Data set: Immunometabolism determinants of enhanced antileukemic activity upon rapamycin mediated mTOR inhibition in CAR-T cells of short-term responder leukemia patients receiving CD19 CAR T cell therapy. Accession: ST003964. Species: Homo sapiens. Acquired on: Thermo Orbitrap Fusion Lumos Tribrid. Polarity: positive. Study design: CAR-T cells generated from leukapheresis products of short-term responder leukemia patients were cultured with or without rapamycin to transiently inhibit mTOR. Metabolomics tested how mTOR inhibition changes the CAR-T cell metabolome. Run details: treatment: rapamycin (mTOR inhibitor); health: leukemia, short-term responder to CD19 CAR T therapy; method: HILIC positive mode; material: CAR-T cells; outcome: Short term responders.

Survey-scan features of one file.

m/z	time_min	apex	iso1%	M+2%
81.0447	2.72	6.9e5	-	-
152.0706	2.72	4.3e5	-	-
315.1442	2.72	1.2e5	-	-
97.0760	2.73	6.3e5	-	-
165.0910	2.73	1.3e5	-	-
783.5666	2.74	2.4e5	-	-
369.4285	2.74	1.3e5	-	-
764.5688	2.74	1.1e5	-	-
121.9661	2.75	1.3e6	-	-
293.2225	2.76	1.4e5	-	-
192.1492	2.76	1.2e5	-	-
368.4249	2.77	4.3e5	-	-
168.9825	2.78	2.7e5	-	-
141.0910	2.78	1.3e5	-	-
630.5534	2.81	1.8e5	-	-
98.0601	2.81	1.2e5	-	-
102.1235	2.82	2.4e5	-	-
81.0447	2.83	7.5e5	-	-
358.3680	2.83	1.7e5	-	-
100.0757	2.84	8.0e5	-	-
810.5993	2.84	4.3e5	-	-
321.3154	2.84	1.7e5	-	-
123.0804	2.85	5.6e5	-	-
211.9973	2.86	1.3e5	-	-
811.6026	2.88	2.5e5	-	-
186.9937	2.88	1.9e5	-	-
154.1227	2.88	1.1e5	-	-
304.3002	2.89	1.2e5	-	-
606.5537	2.90	9.2e5	25	-
781.5802	2.90	1.3e5	-	-
254.1752	2.90	1.2e5	-	-
97.0760	2.91	7.3e5	-	-
165.1023	2.91	1.1e5	-	-
603.5345	2.92	3.0e5	49	-
312.3626	2.92	1.2e5	-	-
496.4205	2.92	1.1e5	-	-
144.9885	2.93	3.0e5	-	-
181.0334	2.93	1.5e5	-	-
408.2228	2.93	1.5e5	-	-
211.1328	2.93	1.2e5	-	-
168.1132	2.93	1.1e5	-	-
164.0068	2.94	1.3e5	-	-
271.0249	2.94	1.2e5	-	-
97.0760	2.95	6.6e5	-	-
316.3211	2.95	2.3e5	-	-
146.9872	2.95	1.4e5	-	-
233.9935	2.95	1.2e5	-	-
81.0447	2.96	7.3e5	-	-
766.5593	2.96	2.8e5	-	-
591.5345	2.96	1.7e5	-	-
284.3314	2.96	1.5e5	-	-
290.1056	2.96	1.3e5	-	-
330.3367	2.96	1.3e5	-	-
812.6131	2.97	1.5e5	-	-
339.2893	2.97	1.4e5	-	-
575.5031	2.97	1.1e5	-	-
221.0922	2.98	1.8e5	-	-
577.5188	2.99	1.4e6	42	11
146.0601	2.99	1.6e5	-	-
231.0022	2.99	1.2e5	-	-
121.9661	3.00	1.1e6	-	-
112.0617	3.00	1.8e5	-	-
244.2272	3.00	1.3e5	-	-
416.2164	3.00	1.1e5	-	-
144.9849	3.01	2.8e5	-	-
808.5839	3.01	1.6e5	-	-
767.5629	3.01	1.5e5	-	-
749.5321	3.01	1.2e5	-	-
102.1316	3.02	5.2e5	-	-
181.1224	3.02	1.3e5	-	-
341.3049	3.02	1.2e5	-	-
380.2278	3.02	1.1e5	-	-
97.0760	3.03	7.5e5	-	-
610.1840	3.03	1.2e5	-	-
121.9661	3.05	1.1e6	-	-
782.5688	3.05	2.7e5	-	-
214.2529	3.05	1.8e5	-	-
155.1066	3.05	1.2e5	-	-
161.0445	3.06	1.4e5	-	-
97.0284	3.06	1.3e5	-	-
100.0757	3.08	8.2e5	-	-
570.4573	3.08	1.2e5	-	-
247.0939	3.09	5.7e5	-	-
123.0916	3.09	1.2e5	-	-
143.0340	3.10	1.4e5	-	-
548.3273	3.10	1.3e5	-	-
97.0760	3.11	6.6e5	-	-
167.9986	3.11	1.2e5	-	-
81.0447	3.12	7.2e5	-	-
784.5820	3.12	1.7e5	65	-
154.1226	3.12	1.2e5	-	-
178.0711	3.13	7.8e5	-	-
138.0913	3.13	6.4e5	-	-
339.1845	3.13	3.6e5	-	-
208.9986	3.13	2.4e5	-	-
137.0710	3.13	1.3e5	-	-
288.2898	3.14	6.0e5	18	-
788.6145	3.14	5.0e5	50	-
102.1236	3.15	2.6e5	-	-
196.1444	3.15	2.5e5	-	-
